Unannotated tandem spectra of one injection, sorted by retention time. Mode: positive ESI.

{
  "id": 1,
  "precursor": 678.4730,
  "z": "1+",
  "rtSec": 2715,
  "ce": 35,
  "masses": [669.2485,660.2391,659.1556,632.5756,627.4311,619.3895,618.7542,617.6910,613.7248,607.0466,597.0060,580.5156,576.5186,571.3298,537.0915,535.3413,534.1586,529.4319,516.4341,507.6940,498.2989,497.6585,496.4365,495.3231,483.5648,478.4692,475.4136,464.2648,460.8504,446.4101,422.2900,399.2468,381.2031,357.3057,277.7825,252.2833],
  "heights": [32,100,75,21,21,25,11,9,9,9,9,8,8,8,21,26,8,8,20,11,8,11,57,13,13,29,14,12,11,11,67,10,8,8,9,10]
}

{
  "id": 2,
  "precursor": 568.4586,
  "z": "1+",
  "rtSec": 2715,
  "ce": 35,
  "masses": [550.4178,549.5821,476.1490,450.3267,394.4429,368.3597,328.2791,311.3019],
  "heights": [2,1,1,2,2,100,2,8]
}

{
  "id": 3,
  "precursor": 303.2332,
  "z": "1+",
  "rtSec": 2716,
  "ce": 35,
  "masses": [285.2371,267.2107,261.1169,257.1977,247.2051,243.2502,241.2097,239.2368,233.2625,229.2066,221.1274,219.2289,215.2657,211.2357,207.2277,205.1023,201.1194,199.1808,197.1574,193.2076,189.2350,187.2336,183.1478,175.2102,173.0875,169.1771,167.1160,161.1897,149.1273,147.1857,145.0834,135.1631,133.1361,123.1487,121.1597,119.0998],
  "heights": [100,50,5,32,11,16,3,4,11,3,8,8,7,5,6,5,18,3,5,3,10,9,9,9,4,10,4,8,5,5,3,5,3,5,4,4]
}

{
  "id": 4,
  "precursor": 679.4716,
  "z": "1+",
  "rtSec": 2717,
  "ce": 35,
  "masses": [669.5107,662.4954,661.4570,660.3694,659.4897,644.3537,643.2598,641.3375,632.4122,611.5165,599.2015,591.2687,589.8796,575.6886,569.5031,538.5649,537.5215,521.5271,517.4000,516.6279,515.9167,499.5782,497.3181,496.4853,495.3890,492.8663,489.2999,480.5571,479.5182,478.5008,464.5206,440.9128,423.2360,422.2169,339.3824,280.2752],
  "heights": [11,11,100,82,18,11,22,17,14,21,15,15,9,11,24,9,9,48,45,10,11,12,26,30,11,9,10,17,32,22,9,13,67,50,15,9]
}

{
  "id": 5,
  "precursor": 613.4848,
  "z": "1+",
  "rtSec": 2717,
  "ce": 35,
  "masses": [595.4699,577.4825,559.4413,557.5009,543.4821,539.3832,531.4538,529.4913,521.5610,517.5644,515.3981,503.4836,501.4948,491.4979,489.3813,487.3959,477.4703,475.4495,463.3821,461.4816,447.4827,429.2433,401.4758,383.4207,351.3915,339.2066,337.4056,335.3372,333.3312,323.2185,317.2740,309.2131,299.2975,287.3142,259.2406,241.3038],
  "heights": [100,8,4,7,7,19,4,7,39,4,5,17,3,3,8,3,3,6,3,3,3,3,3,4,3,3,9,6,6,3,3,4,3,3,4,3]
}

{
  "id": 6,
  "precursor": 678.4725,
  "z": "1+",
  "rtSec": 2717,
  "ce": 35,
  "masses": [661.2388,660.4015,659.4061,645.1814,642.4289,641.1888,623.7812,621.5001,619.4525,618.5545,614.3494,604.1246,602.3939,579.6329,547.2729,516.4716,510.3193,497.5732,496.4794,495.2484,478.3748,445.2601,441.3334,440.4371,422.3583,411.9189,390.4302,383.0009,381.2103,367.3174,352.2792,322.1231,319.2612,275.1587,274.1999,203.2454],
  "heights": [9,82,79,7,43,5,6,9,6,8,5,6,5,20,9,10,5,7,61,34,38,5,5,11,100,6,6,8,5,5,7,5,13,8,5,13]
}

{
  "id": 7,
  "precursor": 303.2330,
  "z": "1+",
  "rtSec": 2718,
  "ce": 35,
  "masses": [285.2731,267.2127,261.1856,257.1845,247.2351,243.2345,241.2585,239.2594,233.1880,229.2479,221.1624,219.1484,215.2078,211.1517,207.2427,205.1811,203.2343,201.2391,197.1514,191.1844,189.1604,187.1084,185.2315,183.2075,171.1638,169.0764,167.1618,161.1164,159.0867,149.1482,147.0797,135.0526,133.0754,121.0476,119.1500,105.0392],
  "heights": [100,46,5,33,11,16,3,3,10,4,6,7,7,3,7,6,5,19,5,3,9,10,3,8,2,10,3,8,3,6,4,4,4,3,3,2]
}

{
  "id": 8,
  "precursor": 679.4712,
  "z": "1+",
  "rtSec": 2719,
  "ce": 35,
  "masses": [662.3930,661.4504,660.5012,659.4755,643.3033,634.6757,611.2363,592.2177,579.6458,578.5292,565.2032,564.1360,552.1911,523.9002,521.3900,519.3848,517.7503,517.1148,515.3824,513.0480,497.2975,496.3081,495.1481,479.4385,462.4783,451.6718,441.2184,440.4915,423.2649,422.3715,399.1369,393.4205,387.3367,385.2502,383.2493,277.8962],
  "heights": [23,86,86,71,21,18,25,28,27,13,14,13,20,20,25,20,17,67,27,30,51,100,37,35,17,12,36,24,99,77,13,14,13,17,18,24]
}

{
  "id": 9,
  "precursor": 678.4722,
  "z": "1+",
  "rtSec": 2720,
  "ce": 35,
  "masses": [661.3378,660.6085,659.9330,659.1184,641.4913,633.5225,615.4616,606.9195,605.5131,604.4502,582.6393,580.4377,577.4813,570.3262,566.5108,550.3609,548.2977,535.5775,518.4036,516.3550,496.4248,495.5062,490.4879,489.3676,478.3555,458.4774,456.9564,449.4553,442.6539,440.3297,431.6628,422.2537,415.3185,306.1842,287.3059,267.1891],
  "heights": [12,72,19,51,17,9,12,17,9,11,8,19,8,10,10,8,14,20,8,19,95,10,12,8,84,8,10,16,8,17,12,100,22,9,10,9]
}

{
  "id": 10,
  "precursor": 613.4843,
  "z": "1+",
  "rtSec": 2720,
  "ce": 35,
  "masses": [595.4355,577.4792,559.3846,557.4422,555.5407,543.4506,539.4614,531.3766,529.5302,525.3757,521.5381,517.3544,515.3419,503.4314,501.4090,491.3914,489.4861,477.4259,475.4350,463.4133,461.2689,449.3317,447.4135,437.2881,389.2899,383.3408,369.3326,355.4118,351.2626,337.2956,335.2707,333.3484,311.3435,309.2673,287.2981,259.3124],
  "heights": [100,5,4,5,3,8,19,4,6,3,32,5,4,16,4,3,7,3,4,3,3,3,3,3,2,3,2,3,3,8,7,4,3,3,3,3]
}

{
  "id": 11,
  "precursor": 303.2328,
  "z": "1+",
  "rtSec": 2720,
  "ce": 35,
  "masses": [285.2604,273.3018,267.2368,261.2565,247.1959,243.2297,241.2020,239.2957,233.1981,229.2894,221.2491,219.2584,215.1381,211.2664,207.2360,205.1904,201.2327,197.1501,193.2121,189.1658,187.2317,185.0410,183.1658,175.2059,173.1902,171.1852,169.1628,167.1902,161.1299,159.1706,149.0975,147.1600,145.0764,133.1052,131.1138,119.1184],
  "heights": [100,3,46,5,12,17,4,3,13,4,5,7,7,5,7,5,17,4,4,9,9,3,8,8,4,3,9,3,7,3,5,4,3,4,3,3]
}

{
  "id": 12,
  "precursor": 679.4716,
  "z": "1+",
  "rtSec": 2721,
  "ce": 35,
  "masses": [661.4433,660.7256,647.4422,642.3168,633.4070,623.6920,587.7329,586.4039,571.5884,535.5114,533.2043,523.5449,520.8976,517.3486,497.4034,496.2839,495.5073,493.1638,486.1700,479.3845,478.3925,475.4515,473.3680,441.4442,440.3554,424.1802,423.2115,422.2380,399.2097,397.2813,373.6862,339.4005,314.1548,273.2211,271.0786,253.1267],
  "heights": [66,38,15,10,8,12,8,8,11,19,13,10,9,20,48,47,24,9,10,55,50,18,11,10,17,8,100,94,10,9,8,18,12,9,8,11]
}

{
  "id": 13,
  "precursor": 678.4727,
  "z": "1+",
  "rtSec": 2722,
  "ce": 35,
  "masses": [669.0040,660.4604,659.7631,648.2678,642.3572,641.4290,633.4581,628.3953,627.0762,624.6617,619.3358,603.2870,599.4155,598.0862,590.5513,585.5402,580.2911,579.3239,552.3912,550.5937,516.5394,506.0054,499.5687,497.4073,496.3436,478.2699,466.5516,440.2759,435.3783,422.2496,403.1915,383.1229,379.2677,376.1456,363.1068,299.1970],
  "heights": [11,78,29,7,8,15,15,8,5,7,12,7,8,5,7,5,9,13,8,9,6,7,5,22,99,32,17,22,11,100,7,6,7,7,11,6]
}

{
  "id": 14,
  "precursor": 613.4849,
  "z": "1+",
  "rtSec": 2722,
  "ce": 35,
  "masses": [595.4710,585.4206,577.3879,559.5323,557.4034,555.6686,543.4255,539.4410,531.4327,529.5215,521.3922,517.5428,515.4134,503.3894,501.3832,491.4809,489.4107,487.4066,475.4147,461.4247,451.3793,447.3630,437.3820,435.3934,429.4862,369.3092,355.2843,339.3024,337.3047,335.3412,333.2875,315.2255,311.3060,287.2678,269.3120,261.2073],
  "heights": [100,2,7,3,7,3,7,21,4,6,34,3,5,18,4,2,8,3,4,3,3,3,3,3,3,3,3,2,7,9,4,3,2,3,2,2]
}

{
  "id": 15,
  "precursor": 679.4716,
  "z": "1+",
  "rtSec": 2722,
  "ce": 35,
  "masses": [666.4453,663.4574,662.2308,644.4434,638.3786,636.5205,632.4278,631.6771,619.9484,617.6378,616.5751,612.3817,611.1816,609.6455,597.4655,588.4702,585.5276,580.2668,566.6025,539.2575,521.5802,519.3472,518.2827,517.2346,514.7334,498.3036,497.4258,480.4082,448.5377,442.3603,424.3196,423.3041,417.2695,381.4001,379.3055,280.2767],
  "heights": [11,10,100,14,6,5,9,14,8,7,9,7,13,10,5,10,8,7,7,11,12,9,27,6,5,51,27,33,5,6,30,40,6,7,9,6]
}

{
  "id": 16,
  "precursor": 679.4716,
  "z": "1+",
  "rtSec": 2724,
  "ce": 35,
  "masses": [661.5844,650.6768,647.2571,643.3080,633.3340,618.2951,612.4288,587.4155,549.5450,539.3392,537.1372,535.1972,524.8533,517.3378,511.3406,507.2004,499.3373,497.4539,496.3956,495.4081,481.2566,479.3310,463.1381,461.2500,451.0305,443.4702,441.3547,440.4734,435.4655,423.3661,422.2552,404.2421,393.4152,364.2059,337.2582,223.0124],
  "heights": [67,5,25,7,10,9,6,6,9,10,5,9,10,23,6,13,14,90,51,20,13,15,8,10,7,6,39,22,13,96,100,7,13,7,5,6]
}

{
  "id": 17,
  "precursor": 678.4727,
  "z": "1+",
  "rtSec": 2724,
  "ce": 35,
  "masses": [660.2958,659.4061,658.7386,643.6295,642.8078,641.8350,634.1593,632.5184,620.3129,619.1022,604.9924,596.5364,592.1494,578.3560,562.6284,545.2246,532.2874,515.6226,496.5089,495.8383,493.1308,479.8406,478.3195,465.4835,440.1708,422.4191,421.7437,419.2119,390.0873,377.2357,376.3056,365.0238,339.8386,313.2573,307.1751,294.1439],
  "heights": [61,50,15,9,9,18,24,7,10,11,8,10,15,8,13,8,10,7,95,80,9,8,19,8,19,100,26,9,9,8,7,14,10,7,7,13]
}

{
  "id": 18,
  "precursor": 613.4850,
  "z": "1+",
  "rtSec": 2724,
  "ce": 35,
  "masses": [595.3972,577.5256,567.5250,559.4861,557.5004,543.4182,539.3985,529.4520,521.4592,517.4350,515.5399,503.4217,501.6746,491.4429,489.3452,487.4574,477.3401,475.4437,471.3231,463.2367,461.4585,435.2086,433.4204,397.3632,391.3868,383.3373,369.4144,351.2500,341.2814,337.3474,335.3021,327.3492,311.3542,287.2880,259.2206,241.2811],
  "heights": [100,8,3,4,7,5,20,5,34,6,4,16,2,3,7,3,3,5,2,3,3,2,3,3,2,3,2,3,3,9,8,2,3,3,3,3]
}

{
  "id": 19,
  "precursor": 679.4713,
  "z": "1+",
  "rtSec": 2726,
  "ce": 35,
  "masses": [669.8478,661.5450,660.3231,659.4930,643.0978,633.3785,625.7888,622.6435,604.2929,587.2516,579.6645,577.1212,573.4490,568.1996,563.3205,553.2619,537.5540,516.2358,501.0010,499.1049,497.3381,496.4648,495.1832,479.5317,478.4113,467.0473,464.3920,449.7974,448.7068,441.1041,433.7288,423.2863,421.8557,353.1914,311.2894,309.0951],
  "heights": [8,19,8,3,37,3,5,11,5,4,14,10,4,8,7,3,5,3,13,8,64,61,4,36,5,8,5,3,6,4,4,100,6,4,8,5]
}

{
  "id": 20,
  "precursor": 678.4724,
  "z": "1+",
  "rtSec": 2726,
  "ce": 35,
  "masses": [668.9578,661.3573,660.5140,659.2639,643.2917,642.6461,622.1073,607.8925,597.4164,594.7564,568.4420,537.4043,533.9493,526.3655,516.3912,515.4182,501.3450,496.2161,495.0242,481.8624,478.4684,477.8524,476.5589,458.7789,440.3432,437.7147,423.2444,422.2294,417.3839,409.2287,406.4447,390.0239,387.2295,355.4337,280.2003,275.0828],
  "heights": [7,7,71,30,5,7,14,5,15,4,6,7,5,4,6,18,6,100,26,4,30,6,4,6,24,5,4,95,6,6,8,8,4,12,5,6]
}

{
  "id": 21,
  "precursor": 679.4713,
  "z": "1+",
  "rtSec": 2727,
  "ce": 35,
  "masses": [662.6904,661.5895,657.7789,650.9684,636.7457,635.6845,631.4059,620.7131,594.1521,588.3427,581.6816,559.5353,557.5728,552.5825,539.5083,498.4749,497.4734,496.7341,495.3766,480.4225,479.3501,462.3432,449.2933,442.2361,441.4792,424.3593,423.3352,422.3885,416.0744,397.1697,378.2081,355.3257,354.3966,331.8890,284.2405,242.2702],
  "heights": [70,19,12,11,7,10,8,14,7,12,12,11,7,19,11,55,91,29,17,49,30,18,10,16,33,54,100,21,13,10,8,11,17,8,9,16]
}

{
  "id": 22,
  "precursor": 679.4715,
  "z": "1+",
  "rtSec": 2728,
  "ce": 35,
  "masses": [662.4369,661.4208,660.6030,647.2911,626.6051,625.3880,607.2682,598.3309,593.3312,592.6006,590.8913,578.3315,534.5425,508.5886,497.3483,496.4987,495.1823,485.4294,479.2900,478.5756,471.9045,423.4391,422.3243,403.2801,401.2377,383.3503,375.2208,368.2429,366.1260,365.4423,324.1927,320.2514,237.2604,231.1236,209.2449,197.0577],
  "heights": [9,25,11,13,8,5,5,8,12,3,6,3,11,2,57,26,4,9,33,18,5,100,56,5,3,3,3,2,5,4,5,6,2,3,2,5]
}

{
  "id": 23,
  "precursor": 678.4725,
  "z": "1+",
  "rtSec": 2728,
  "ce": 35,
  "masses": [668.9487,661.1337,660.1998,659.4058,657.6874,647.6954,642.9022,641.3395,636.3432,634.5811,608.1547,604.0200,594.3348,576.6147,571.6763,567.6298,562.2180,522.5468,516.5812,514.2659,496.4246,495.4420,492.6772,484.1653,478.2947,465.5679,440.3726,437.0556,422.2724,419.1886,390.6848,384.2595,365.0066,357.1772,347.1586,293.3394],
  "heights": [13,8,42,44,12,9,8,6,5,12,11,4,5,18,5,5,4,5,6,8,85,6,5,6,56,5,14,4,100,13,5,7,5,4,4,7]
}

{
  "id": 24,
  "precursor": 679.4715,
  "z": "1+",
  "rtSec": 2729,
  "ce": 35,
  "masses": [662.7988,662.1237,651.6356,650.5051,648.4417,634.4279,633.4086,631.7446,626.4526,620.3187,616.5643,611.1900,605.2449,577.7559,564.4543,536.1794,533.1303,498.4598,497.5231,496.3682,495.3582,487.0878,484.5137,479.4692,441.6536,424.4095,423.4364,422.2520,419.3481,350.4072,340.2979,336.4058,296.2389,281.1695,280.3179,221.2366],
  "heights": [33,80,9,12,7,6,8,13,8,8,11,11,5,7,18,12,18,34,100,14,12,7,12,30,21,62,82,8,21,13,18,11,9,12,10,9]
}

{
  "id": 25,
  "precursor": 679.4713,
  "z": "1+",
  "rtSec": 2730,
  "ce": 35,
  "masses": [661.5608,660.6985,660.0420,634.1415,633.3666,626.0403,619.1274,615.5322,614.5395,595.4016,581.5919,579.5184,565.5439,550.4230,532.4410,517.4026,507.4731,502.5451,497.4299,496.6867,495.4533,492.5999,485.5695,479.3026,478.3871,441.0947,424.5184,423.3599,422.1583,355.3840,335.3193,301.2320,270.2973,269.3124,251.1577,232.8500],
  "heights": [51,13,15,10,10,16,9,9,10,7,16,11,7,7,8,25,8,12,77,32,41,12,11,18,29,8,9,100,70,7,9,10,11,9,14,7]
}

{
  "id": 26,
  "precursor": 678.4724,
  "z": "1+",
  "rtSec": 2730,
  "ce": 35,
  "masses": [661.6674,660.4304,659.3994,656.8547,647.9216,642.3596,622.1707,619.6933,618.4748,617.4013,600.3746,592.0125,585.3481,578.5566,550.0410,545.2033,536.4822,528.4935,516.4884,515.4493,506.2034,496.2598,495.5662,478.5132,464.6765,460.0630,440.3478,429.4462,422.0762,420.2982,388.7443,377.3716,319.2695,279.0662,275.2257,210.9867],
  "heights": [4,54,56,3,12,37,12,4,8,3,9,16,18,9,6,12,6,5,4,19,4,63,12,22,4,6,15,6,100,4,3,8,4,3,4,4]
}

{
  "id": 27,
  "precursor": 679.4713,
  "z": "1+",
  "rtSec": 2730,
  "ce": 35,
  "masses": [671.5877,663.1789,662.5474,661.7263,644.5856,635.0331,626.5776,623.7253,619.9678,611.3422,599.6039,589.1337,586.7130,569.0422,534.4088,530.3245,511.3096,498.3418,497.3360,496.4608,483.6503,480.3539,479.4587,462.3210,442.3201,424.4218,423.3727,422.3034,404.4607,391.2841,375.1486,350.0942,338.1389,282.1803,274.2227,268.1794],
  "heights": [8,5,56,18,10,8,6,12,10,11,6,20,5,10,12,7,9,100,50,18,11,26,26,9,22,54,61,32,9,7,7,7,24,7,7,9]
}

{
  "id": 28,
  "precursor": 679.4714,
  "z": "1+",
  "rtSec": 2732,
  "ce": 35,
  "masses": [664.2969,662.4070,661.4301,660.2053,646.0834,644.7789,643.5657,642.6295,625.4922,621.0750,615.2745,608.5779,600.5560,593.0995,587.6969,559.7368,557.2271,498.3519,497.4681,496.5131,495.3148,491.4303,479.4567,478.3527,441.2770,440.3333,432.5225,423.3101,422.3159,391.1284,367.2333,351.3416,313.7155,283.3551,222.1171,201.0377],
  "heights": [4,17,44,100,9,8,5,5,4,8,9,6,8,9,8,7,6,29,40,44,5,8,17,14,14,6,5,51,48,4,5,14,7,6,5,11]
}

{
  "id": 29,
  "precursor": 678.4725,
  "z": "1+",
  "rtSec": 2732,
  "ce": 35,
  "masses": [662.2560,660.4387,659.3750,642.1402,631.3421,623.5252,619.3806,608.9876,608.1514,603.1854,586.9628,583.3852,551.5843,543.6308,536.5141,533.2443,496.8635,496.1966,488.3241,481.4533,478.4230,470.2020,467.2721,440.4940,439.3746,422.2471,421.1611,418.6826,405.7214,363.2742,323.6556,311.2187,258.2113,257.2430,247.0777,231.0769],
  "heights": [5,31,53,11,5,4,5,4,5,7,4,4,4,4,3,4,3,63,7,9,47,4,9,12,4,100,4,3,3,9,4,4,4,4,7,4]
}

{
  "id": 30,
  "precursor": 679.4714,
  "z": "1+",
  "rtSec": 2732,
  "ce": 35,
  "masses": [662.9813,662.1027,660.4077,643.8259,627.9581,627.3305,626.5655,620.5376,619.4507,608.9980,599.3344,598.4931,589.4238,587.7673,570.4368,569.5786,564.3843,518.8550,498.4500,497.4991,496.4374,480.4513,479.4786,475.4365,462.5339,448.1505,441.4752,424.3042,423.4241,422.0676,364.9547,356.7899,340.3969,339.3995,281.3322,259.0694],
  "heights": [17,85,14,6,8,5,6,7,17,5,6,10,15,8,5,7,23,6,19,12,59,24,42,9,8,8,7,50,100,8,6,7,6,9,13,15]
}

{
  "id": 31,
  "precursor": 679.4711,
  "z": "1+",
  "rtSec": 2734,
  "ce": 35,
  "masses": [662.5429,661.3350,660.4574,659.4803,656.2893,642.8043,639.4257,633.0333,626.3120,611.1588,608.1678,589.4788,586.3521,537.2884,531.4861,516.7818,499.5665,498.3993,497.3983,496.6052,495.3253,486.0375,480.4147,479.4100,478.2717,441.5136,440.0343,423.2398,422.3945,417.2730,391.3438,343.8724,335.3566,323.3460,281.2880,224.0528],
  "heights": [54,100,38,33,28,34,16,45,30,25,18,18,16,15,27,14,15,75,65,50,21,25,26,66,34,21,41,71,65,16,18,20,44,47,35,20]
}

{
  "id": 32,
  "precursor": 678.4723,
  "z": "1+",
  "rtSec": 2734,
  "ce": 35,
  "masses": [660.3538,659.3570,649.9086,643.3424,642.3564,633.1688,624.1407,619.1419,612.7156,606.3205,536.2383,528.1163,517.5522,516.7610,515.7457,514.6965,513.4022,505.3554,500.1677,496.2664,495.4466,487.4152,478.4606,469.3287,434.3526,422.3711,421.2967,416.0527,402.3239,367.2682,340.2709,308.1804,294.3289,263.2023,241.2857,190.8834],
  "heights": [34,41,7,6,11,9,10,11,6,8,4,4,4,9,9,6,10,16,5,84,28,5,45,6,5,100,7,5,5,11,5,4,4,7,4,4]
}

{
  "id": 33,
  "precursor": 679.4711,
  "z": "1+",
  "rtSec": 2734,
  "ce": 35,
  "masses": [663.2838,662.4510,644.5062,613.4504,612.5356,605.6310,590.3045,587.5903,551.6479,548.7006,535.3423,521.4828,498.4337,497.3974,496.3077,495.3922,483.2847,480.2911,479.3612,478.4353,474.5342,461.8249,460.7839,454.5547,442.4783,441.6628,430.1566,424.3424,423.2473,422.1516,379.1404,363.1190,294.3013,283.8233,249.1546,232.0759],
  "heights": [4,64,6,7,12,9,5,13,6,8,5,10,70,69,16,11,13,17,14,7,5,11,7,8,9,24,5,34,100,6,7,14,5,7,5,5]
}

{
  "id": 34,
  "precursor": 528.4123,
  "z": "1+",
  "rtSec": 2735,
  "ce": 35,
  "masses": [511.1487,423.2754,371.1711,272.9946,265.0901,229.0611],
  "heights": [100,1,4,2,2,1]
}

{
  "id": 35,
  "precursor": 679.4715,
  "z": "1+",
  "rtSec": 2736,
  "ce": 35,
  "masses": [662.2934,661.3989,660.6204,634.7705,632.6027,631.2172,629.6533,628.7721,624.6297,620.4995,609.2103,608.3481,576.3962,571.5805,549.1211,515.4769,498.2115,497.4249,496.4164,495.7010,478.3329,459.1298,424.3749,423.2938,422.2415,421.2761,420.4475,417.4596,403.4038,376.3209,375.3290,366.3629,363.2519,349.1338,285.0505,261.2651],
  "heights": [13,40,41,15,18,24,15,20,7,6,11,9,7,11,7,7,6,100,33,40,11,9,32,56,46,8,8,8,26,9,9,9,8,11,8,24]
}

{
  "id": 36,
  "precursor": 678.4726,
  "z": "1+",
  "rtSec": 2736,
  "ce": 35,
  "masses": [669.0435,660.4316,659.3790,647.4059,645.5441,624.5945,607.5915,606.7519,603.3986,536.7811,535.4711,533.6456,516.7980,513.1437,498.7336,496.5538,495.9178,495.2124,491.3976,478.4521,440.3971,438.4498,422.3595,400.9301,396.2710,388.1846,383.7787,377.3477,351.7192,344.3817,337.7635,323.3320,304.0259,276.9388,276.3192,208.1532],
  "heights": [4,23,46,7,8,5,8,6,11,10,10,5,8,7,5,54,20,8,5,20,17,5,100,5,7,5,15,5,5,7,5,5,13,5,6,6]
}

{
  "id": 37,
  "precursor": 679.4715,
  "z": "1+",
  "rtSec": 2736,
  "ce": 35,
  "masses": [663.3579,662.5709,661.2949,660.6143,645.6172,644.7069,642.0158,634.7079,621.7816,595.8004,588.3965,572.2866,566.4017,562.9713,541.3331,538.5756,527.0795,518.5826,514.3615,508.4857,498.4036,497.4440,496.5403,480.2974,479.5770,472.3323,441.2466,424.2099,423.1942,409.4118,378.4068,374.0722,353.3793,351.1574,336.3613,210.0457],
  "heights": [7,55,13,6,9,14,10,21,7,5,5,11,9,6,11,9,11,5,7,6,100,50,13,56,11,11,18,17,73,8,5,6,5,6,6,10]
}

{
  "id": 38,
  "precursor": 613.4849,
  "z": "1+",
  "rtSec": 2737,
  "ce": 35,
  "masses": [595.4313,577.4789,567.4576,559.5200,557.4106,543.4048,539.3646,531.4915,529.4503,521.4094,517.4134,515.4462,503.4307,501.4644,491.4744,489.3876,477.2983,475.3826,461.5104,447.5020,435.4053,395.3365,383.4551,369.2922,365.4034,355.3260,341.3135,337.2903,335.3311,333.3611,315.3731,313.3449,311.3229,309.3426,299.3516,287.1607],
  "heights": [100,5,3,3,5,4,20,3,5,33,3,5,14,3,3,9,2,4,2,2,2,2,3,3,3,3,2,6,7,4,2,3,2,3,2,3]
}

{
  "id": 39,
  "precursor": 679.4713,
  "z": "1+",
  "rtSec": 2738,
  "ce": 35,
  "masses": [662.2658,661.3412,660.4168,658.9920,644.4506,643.2968,611.1404,593.7685,589.5218,579.3962,542.2817,535.7745,529.8051,528.1607,519.2961,517.3718,516.7643,499.0849,497.3997,496.3873,495.7283,479.1910,470.3926,450.3337,441.3706,440.4661,435.7647,424.3370,423.3282,422.2141,420.1213,376.1956,375.1214,343.1852,316.1326,282.8533],
  "heights": [8,100,37,10,11,9,14,8,7,15,6,11,9,9,7,15,8,15,61,45,20,11,8,8,16,20,10,14,47,72,10,11,7,10,9,7]
}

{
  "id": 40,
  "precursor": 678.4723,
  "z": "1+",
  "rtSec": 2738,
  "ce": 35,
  "masses": [660.5112,659.6655,642.3900,635.1769,631.9817,623.3952,615.7413,614.3375,595.2234,593.6664,576.7188,564.7385,557.3389,546.3768,534.1578,508.4830,497.0336,496.2758,495.4116,494.3233,478.4520,446.2165,440.3755,424.1630,422.3768,419.2249,411.6875,404.3654,377.1875,363.1328,346.6825,313.3007,293.0641,288.1164,253.1656,240.2994],
  "heights": [38,24,7,4,10,9,5,7,4,4,5,7,10,10,8,9,19,58,12,5,54,8,9,5,100,4,5,7,12,6,4,13,4,7,7,4]
}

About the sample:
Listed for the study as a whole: Physcomitrium patens, blank sample
Acquired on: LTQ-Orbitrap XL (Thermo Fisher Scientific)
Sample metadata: organism: Physcomitrium patens; tissue: gametophore; strain: Gransden; treatment: 18O treatment
Project: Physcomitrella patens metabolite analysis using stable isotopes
